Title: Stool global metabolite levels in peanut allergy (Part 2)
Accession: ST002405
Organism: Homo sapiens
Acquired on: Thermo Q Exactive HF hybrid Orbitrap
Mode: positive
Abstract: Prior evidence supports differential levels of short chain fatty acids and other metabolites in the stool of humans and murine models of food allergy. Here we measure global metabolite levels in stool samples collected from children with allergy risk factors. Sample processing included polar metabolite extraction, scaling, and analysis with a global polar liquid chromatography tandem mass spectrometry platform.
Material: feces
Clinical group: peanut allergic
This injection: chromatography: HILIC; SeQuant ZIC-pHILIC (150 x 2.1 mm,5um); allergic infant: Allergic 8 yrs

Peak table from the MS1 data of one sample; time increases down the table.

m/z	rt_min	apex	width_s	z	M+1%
219.171	16.16	1.5e5	18	-	-
166.108	16.18	3.0e5	28	1	5
227.139	16.20	9.7e4	19	-	-
141.051	16.24	1.3e5	71	-	-
213.123	16.28	1.2e5	17	-	-
122.072	16.28	1.0e5	15	-	-
120.102	16.31	1.5e5	30	-	-
86.097	16.35	1.1e5	15	-	-
120.973	16.37	3.2e5	93	-	-
183.113	16.37	1.9e5	36	-	-
123.085	16.37	1.7e5	31	-	-
122.072	16.37	1.3e5	18	-	-
124.042	16.37	1.3e5	57	-	-
204.154	16.37	9.5e4	13	-	-
124.042	16.43	1.1e5	8	-	-
137.984	16.50	1.9e5	12	-	-
123.092	16.54	1.4e5	28	-	-
125.038	16.59	1.7e5	218	-	-
86.097	16.61	1.2e5	26	-	-
206.158	16.63	1.6e5	19	-	-
100.113	16.63	9.8e4	187	-	-
203.224	16.65	9.8e4	34	1	14
163.033	16.65	9.1e4	87	-	-
213.099	16.78	2.1e5	129	-	-
147.113	16.80	4.1e5	20	-	-
86.097	16.90	1.1e5	7	-	-
234.134	16.90	1.0e5	29	-	-
97.992	16.92	3.5e5	197	-	-
180.160	16.92	9.3e4	12	-	-
238.156	16.92	9.1e4	16	-	-
265.112	16.96	2.1e5	22	-	-
74.061	16.99	1.8e5	137	-	-
125.038	16.99	1.4e5	9	-	-
86.097	16.99	1.0e5	5	-	-
219.170	16.99	1.0e5	18	1	11
152.092	17.03	1.0e5	34	-	-
124.042	17.05	1.0e5	6	-	-
86.097	17.09	1.4e5	15	-	-
259.139	17.09	9.2e4	20	-	-
102.092	17.14	5.3e5	24	-	-
161.129	17.14	1.3e5	18	-	-
105.043	17.24	9.4e4	37	-	-
214.091	17.24	9.4e4	48	-	-
168.946	17.26	1.7e5	123	-	-
234.134	17.26	1.1e5	38	-	-
104.107	17.28	2.3e5	27	-	-
203.223	17.28	1.3e5	23	-	-
328.185	17.28	1.3e5	35	1	16
328.188	17.28	9.1e4	39	1	22
289.149	17.30	2.7e5	9	-	-
276.154	17.33	1.1e5	43	-	-
180.102	17.35	1.5e5	48	-	-
243.134	17.37	4.4e5	22	1	8
289.150	17.37	3.1e5	15	-	-
86.097	17.37	1.1e5	15	-	-
317.169	17.37	9.4e4	23	-	-
76.076	17.39	1.7e5	32	-	-
166.047	17.39	1.1e5	88	-	-
70.066	17.45	2.0e5	10	-	-
276.156	17.45	1.1e5	47	-	-
203.223	17.47	1.2e5	9	-	-
177.087	17.49	3.6e5	16	-	-
177.061	17.49	1.9e5	19	-	-
133.070	17.49	1.3e5	13	-	-
269.150	17.49	1.2e5	20	1	17
183.113	17.49	1.2e5	28	-	-
360.166	17.49	1.2e5	44	1	24
289.150	17.52	3.1e5	32	1	7
269.148	17.52	1.3e5	21	1	16
138.092	17.52	1.1e5	18	-	-
70.066	17.54	2.4e5	9	-	-
124.042	17.54	1.1e5	18	-	-
134.095	17.56	1.1e5	19	-	-
203.223	17.56	1.1e5	10	-	-
289.151	17.58	2.5e5	24	1	9
133.125	17.58	1.4e5	16	-	-
191.139	17.62	2.4e5	20	1	9
143.118	17.62	2.0e5	37	-	-
360.163	17.62	1.2e5	47	-	-
133.069	17.64	1.1e5	20	-	-
94.046	17.66	1.1e5	80	-	-
86.097	17.77	1.2e5	15	-	-
214.091	17.87	9.6e4	26	-	-
124.042	17.92	1.1e5	32	-	-
86.097	17.98	1.0e5	13	-	-
163.033	18.05	1.0e5	79	-	-
273.144	18.07	2.5e5	18	1	8
117.103	18.07	9.6e4	20	-	-
242.160	18.09	1.2e5	21	1	14
130.087	18.16	5.4e5	23	1	2
333.166	18.16	1.9e5	41	1	13
144.102	18.16	1.2e5	27	-	-
214.091	18.16	1.1e5	29	-	-
234.078	18.18	2.6e5	43	-	-
273.145	18.18	1.7e5	11	-	-
242.162	18.18	1.4e5	18	-	-
229.119	18.18	1.4e5	28	-	-
188.176	18.20	1.0e5	15	-	-
247.185	18.24	1.1e5	6	-	-
299.160	18.26	3.7e5	22	1	9
333.164	18.26	1.6e5	40	-	-
363.174	18.26	1.2e5	27	1	15
320.166	18.26	1.2e5	31	-	-
124.042	18.28	1.1e5	8	-	-
417.184	18.28	9.4e4	36	-	-
363.178	18.28	9.4e4	30	1	19
165.068	18.35	1.7e5	123	-	-
329.171	18.35	1.6e5	24	1	15
102.092	18.35	9.5e4	30	-	-
120.102	18.37	2.8e5	22	-	-
186.944	18.37	2.6e5	77	-	-
124.042	18.37	1.3e5	42	-	-
203.223	18.37	1.2e5	64	-	-
86.097	18.39	2.0e5	12	-	-
329.169	18.39	1.6e5	23	1	15
122.007	18.43	3.9e5	218	-	-
199.108	18.46	2.5e5	18	1	7
141.051	18.46	1.6e5	136	-	-
202.922	18.46	9.1e4	9	-	-
175.144	18.50	3.7e5	22	1	5
259.129	18.54	4.9e5	18	1	6
137.984	18.54	1.8e5	12	1	6
252.135	18.61	3.6e5	6	-	-
304.157	18.61	1.5e5	21	1	14
203.223	18.61	9.2e4	19	-	-
229.118	18.63	1.1e5	25	1	14
229.119	18.65	1.1e5	17	1	13
178.108	18.67	9.9e4	14	-	-
137.984	18.69	1.8e5	6	-	-
76.076	18.69	9.9e4	29	-	-
74.061	18.73	1.4e5	6	-	-
106.087	18.78	2.6e5	22	-	-
234.077	18.78	1.1e5	8	-	-
95.061	18.82	3.0e5	29	-	-
137.984	18.82	1.7e5	19	-	-
72.071	18.86	1.0e5	10	-	-
123.056	18.99	2.2e5	13	-	-
204.134	18.99	1.5e5	22	-	-
147.145	18.99	1.1e5	11	-	-
234.077	19.01	3.2e5	17	-	-
72.070	19.01	1.0e5	18	-	-
147.080	19.03	1.6e5	8	-	-
289.140	19.05	1.3e5	29	-	-
292.151	19.07	2.5e5	21	-	-
116.071	19.07	1.7e5	16	-	-
209.074	19.07	1.1e5	8	-	-
289.138	19.10	1.4e5	28	-	-
147.144	19.12	2.4e5	10	-	-
147.080	19.16	3.9e5	6	1	11
204.135	19.18	1.8e5	22	-	-
213.098	19.20	3.4e5	21	-	-
378.177	19.20	3.0e5	44	1	18
209.075	19.20	1.2e5	19	-	-
210.109	19.20	9.9e4	28	-	-
141.051	19.20	9.4e4	17	-	-
293.217	19.22	4.6e5	20	1	12
125.038	19.22	1.1e5	15	-	-
147.177	19.22	9.9e4	26	-	-
146.689	19.22	9.4e4	9	-	-
147.538	19.22	9.4e4	11	-	-
160.181	19.22	9.3e4	46	-	-
293.219	19.24	4.5e5	17	1	13
123.056	19.24	2.7e5	35	-	-
378.174	19.26	4.3e5	34	1	17
129.103	19.26	4.3e5	15	1	9
315.199	19.26	1.5e5	19	1	12
337.180	19.26	1.2e5	25	-	-
94.046	19.26	9.9e4	31	-	-
251.136	19.26	9.1e4	23	-	-
214.091	19.28	1.9e5	39	-	-
300.646	19.28	1.3e5	14	-	-
137.104	19.30	1.3e5	19	-	-
136.097	19.30	1.3e5	22	-	-
337.183	19.30	9.4e4	19	-	-
315.202	19.32	1.0e5	21	1	16
130.113	19.32	9.1e4	11	-	-
147.082	19.34	2.1e5	4	-	-
359.162	19.34	1.0e5	27	-	-
349.158	19.36	1.4e5	26	1	25
146.690	19.36	1.3e5	9	-	-
203.224	19.36	1.2e5	52	-	-
147.538	19.36	1.2e5	12	-	-
209.075	19.36	1.0e5	11	-	-
130.059	19.38	1.0e5	22	-	-
170.099	19.38	9.9e4	15	-	-
129.103	19.40	3.9e5	7	-	-
246.128	19.43	1.3e5	28	-	-
349.162	19.43	1.3e5	21	-	-
213.099	19.45	3.6e5	31	-	-
147.146	19.47	5.3e5	16	1	5
85.085	19.47	2.0e5	29	-	-
214.091	19.47	1.9e5	16	-	-
98.061	19.47	1.7e5	28	-	-
320.152	19.47	1.0e5	27	1	26
231.070	19.47	9.9e4	46	-	-
204.135	19.47	9.7e4	8	-	-
95.061	19.51	1.2e5	58	-	-
234.077	19.53	3.4e5	14	-	-
209.075	19.53	1.1e5	15	-	-
246.126	19.55	1.2e5	40	2	38
146.981	19.59	1.6e5	9	-	-
255.098	19.65	1.9e5	10	-	-
234.078	19.70	4.3e5	32	1	5
74.061	19.76	1.6e5	37	-	-
132.102	19.78	4.3e5	20	-	-
137.984	19.78	2.0e5	20	-	-
86.097	19.78	1.9e5	8	-	-
125.038	19.78	1.8e5	30	-	-
100.076	19.80	3.8e5	56	1	3
111.092	19.80	9.1e4	38	-	-
141.051	19.85	1.8e5	39	-	-
120.973	19.91	2.9e5	26	-	-
162.113	19.91	2.1e5	19	-	-
137.984	20.00	2.2e5	19	-	-
88.076	20.00	1.5e5	43	-	-
116.071	20.00	1.5e5	102	-	-
101.116	20.17	9.8e4	51	-	-
202.922	20.23	9.7e4	40	-	-
137.984	20.25	2.0e5	13	-	-
163.033	20.25	1.0e5	33	-	-
203.223	20.27	9.3e4	14	1	16
175.161	20.29	1.1e5	9	-	-
184.124	20.38	4.7e5	25	-	-
124.042	20.38	1.2e5	22	-	-
202.922	20.38	1.1e5	33	-	-
184.131	20.38	1.1e5	23	-	-
176.116	20.40	2.1e5	25	-	-
130.087	20.40	1.1e5	53	-	-
175.077	20.40	1.1e5	28	-	-
214.091	20.46	1.0e5	58	-	-
234.078	20.48	1.3e5	28	1	4
203.223	20.48	9.3e4	27	1	14
180.045	20.51	2.8e5	337	-	-
118.087	20.61	3.7e5	24	1	3
234.078	20.61	1.3e5	10	-	-
124.042	20.63	1.1e5	12	-	-
163.033	20.68	1.1e5	99	-	-
137.984	20.74	2.2e5	28	1	4
234.078	20.87	1.3e5	29	1	8
213.099	20.96	1.8e5	78	-	-
166.065	21.35	2.4e5	352	-	-
118.087	21.37	4.0e5	396	-	-
125.038	21.37	2.1e5	146	-	-
203.223	21.37	9.7e4	26	-	-
202.922	21.39	1.2e5	65	-	-
124.043	21.46	1.1e5	5	-	-
124.042	21.54	1.7e5	8	-	-
146.981	21.59	3.0e5	455	1	2
214.091	21.61	9.2e4	46	-	-
132.113	21.67	1.4e5	20	-	-
124.042	21.72	1.4e5	10	-	-
132.113	21.89	1.2e5	13	-	-
214.091	21.89	1.0e5	33	-	-
120.973	21.91	4.5e5	311	-	-
122.007	21.94	5.1e5	446	1	3
137.984	21.96	2.8e5	137	-	-
132.102	21.98	4.9e5	453	-	-
165.068	22.00	1.9e5	345	-	-
162.929	22.02	9.9e4	118	-	-
86.097	22.17	1.6e5	466	-	-
74.061	22.30	1.8e5	216	-	-
124.042	22.37	1.6e5	26	-	-
203.223	22.37	9.5e4	74	-	-
162.930	22.48	9.6e4	29	-	-
203.223	22.54	9.1e4	13	-	-
125.038	22.59	2.1e5	6	-	-
124.042	22.59	1.4e5	8	-	-
125.038	22.71	2.2e5	29	-	-
147.113	22.71	1.7e5	48	-	-
186.944	22.80	3.7e5	367	1	7
124.042	22.80	1.6e5	18	-	-
204.098	22.84	9.9e4	35	-	-
216.207	22.91	1.2e5	66	-	-
124.042	22.95	9.5e4	9	-	-
152.128	23.11	3.8e5	303	-	-
88.076	23.13	1.9e5	249	-	-
163.033	23.32	1.0e5	114	-	-
124.042	23.39	1.4e5	8	-	-
130.098	23.47	1.3e5	23	-	-
125.038	23.69	2.1e5	46	-	-
74.061	23.69	1.8e5	168	-	-
130.098	23.69	1.1e5	16	-	-
137.984	23.71	2.8e5	54	1	4
177.103	23.71	2.6e5	75	-	-
214.091	23.71	1.1e5	58	-	-
147.113	23.73	1.1e5	49	-	-
160.076	23.76	1.8e5	87	-	-
203.223	23.80	9.4e4	57	-	-
124.042	23.84	1.2e5	12	-	-
125.038	23.93	1.9e5	8	-	-
162.929	23.95	9.8e4	101	-	-
182.024	23.99	9.3e4	96	-	-
213.099	24.08	2.2e5	311	-	-
214.091	24.08	1.0e5	34	-	-
125.038	24.14	2.1e5	69	-	-
124.041	24.14	1.5e5	25	-	-
203.223	24.14	1.1e5	65	-	-
97.992	24.16	5.4e5	463	-	-
216.207	24.16	1.7e5	171	-	-
141.051	24.23	2.8e5	267	-	-
124.042	24.25	1.6e5	9	-	-
124.042	24.30	1.2e5	8	-	-
137.984	24.45	2.7e5	48	-	-
94.046	24.49	1.5e5	10	-	-
202.922	24.71	1.7e5	237	-	-
214.091	24.75	1.1e5	63	1	8
202.192	24.77	2.5e5	197	1	10
124.042	24.77	1.5e5	26	-	-
189.179	24.92	1.1e5	68	-	-
234.918	25.16	9.6e4	10	-	-
203.223	25.20	1.1e5	172	-	-
141.051	25.22	2.1e5	55	-	-
214.091	25.39	9.5e4	14	1	5
234.078	25.63	4.8e5	265	1	4
143.040	25.67	1.4e5	171	-	-
300.646	25.67	1.0e5	63	-	-
141.051	26.04	2.0e5	6	-	-
116.082	26.04	1.1e5	9	-	-
226.937	26.04	9.1e4	19	-	-
137.984	26.06	2.7e5	131	-	-
180.088	26.06	1.9e5	17	-	-
106.972	26.25	4.7e5	31	-	-
234.918	26.25	2.8e5	35	-	-
116.082	26.25	2.0e5	33	-	-
163.062	26.25	1.2e5	44	-	-
105.043	26.27	3.5e5	38	-	-
180.088	26.27	2.3e5	42	-	-
600.282	26.29	9.6e4	78	-	-
74.061	26.59	1.6e5	52	-	-
213.099	26.72	2.2e5	58	-	-
182.024	26.72	1.0e5	192	-	-
119.040	26.93	1.9e5	55	-	-
141.051	26.96	2.3e5	73	-	-
143.040	26.96	1.6e5	64	-	-
202.922	26.96	1.3e5	42	-	-
214.091	26.96	9.7e4	95	-	-
125.038	26.98	1.7e5	54	-	-
137.984	27.04	1.9e5	11	-	-
124.042	27.07	1.2e5	19	-	-
166.047	27.09	2.0e5	381	-	-
214.091	27.09	9.6e4	20	-	-
184.920	27.20	1.5e5	12	-	-
200.894	27.29	1.3e5	14	-	-
94.913	27.40	1.1e5	7	-	-
122.946	27.42	1.9e5	25	-	-
94.947	27.42	1.4e5	10	-	-
153.958	27.42	1.3e5	15	-	-
600.282	27.45	9.6e4	74	-	-
94.947	27.49	2.1e5	8	-	-
234.865	27.54	1.1e5	28	-	-
198.923	27.54	9.8e4	24	-	-
94.913	27.56	2.6e5	8	-	-
176.833	27.56	2.0e5	7	-	-
176.918	27.56	2.0e5	11	-	-
300.646	27.56	1.9e5	30	2	22
298.812	27.56	1.8e5	27	-	-
322.859	27.56	1.6e5	32	-	-
234.867	27.56	1.4e5	32	-	-
250.842	27.56	9.4e4	30	-	-
538.747	27.58	2.5e5	8	1	4
638.700	27.58	2.4e5	20	1	11
316.784	27.58	2.2e5	16	-	-
205.191	27.58	1.6e5	77	1	15
260.856	27.58	1.5e5	33	-	-
94.948	27.58	1.3e5	5	-	-
414.741	27.58	1.3e5	16	-	-
154.918	27.58	1.0e5	11	-	-
300.339	27.58	9.1e4	9	-	-
582.271	27.58	9.1e4	55	1	38
476.746	27.61	2.0e5	20	-	-
140.918	27.63	4.0e5	20	-	-
378.787	27.63	2.2e5	19	1	5
476.742	27.63	2.0e5	21	-	-
153.958	27.63	1.4e5	17	-	-
422.812	27.63	1.1e5	27	-	-
252.048	27.63	1.0e5	19	-	-
414.746	27.63	9.5e4	19	-	-
522.769	27.63	9.2e4	24	-	-
180.872	27.65	4.6e5	20	-	-
538.743	27.65	3.0e5	19	-	-
360.815	27.65	1.5e5	25	-	-
640.697	27.65	1.2e5	19	-	-
478.745	27.65	9.9e4	15	-	-
478.740	27.65	9.7e4	18	-	-
360.812	27.67	1.5e5	28	-	-
640.703	27.67	1.1e5	20	-	-
94.947	27.69	2.6e5	10	-	-
322.857	27.69	2.3e5	28	-	-
638.704	27.69	2.0e5	9	-	-
176.918	27.69	2.0e5	10	-	-
316.787	27.69	1.6e5	21	-	-
243.980	27.69	1.3e5	21	-	-
98.926	27.69	1.2e5	30	-	-
240.874	27.69	1.1e5	21	-	-
288.005	27.69	1.1e5	37	-	-
234.840	27.71	3.1e5	18	-	-
152.920	27.71	2.9e5	43	1	12
378.784	27.71	2.3e5	20	-	-
194.877	27.71	2.1e5	33	1	14
298.815	27.71	1.8e5	29	-	-
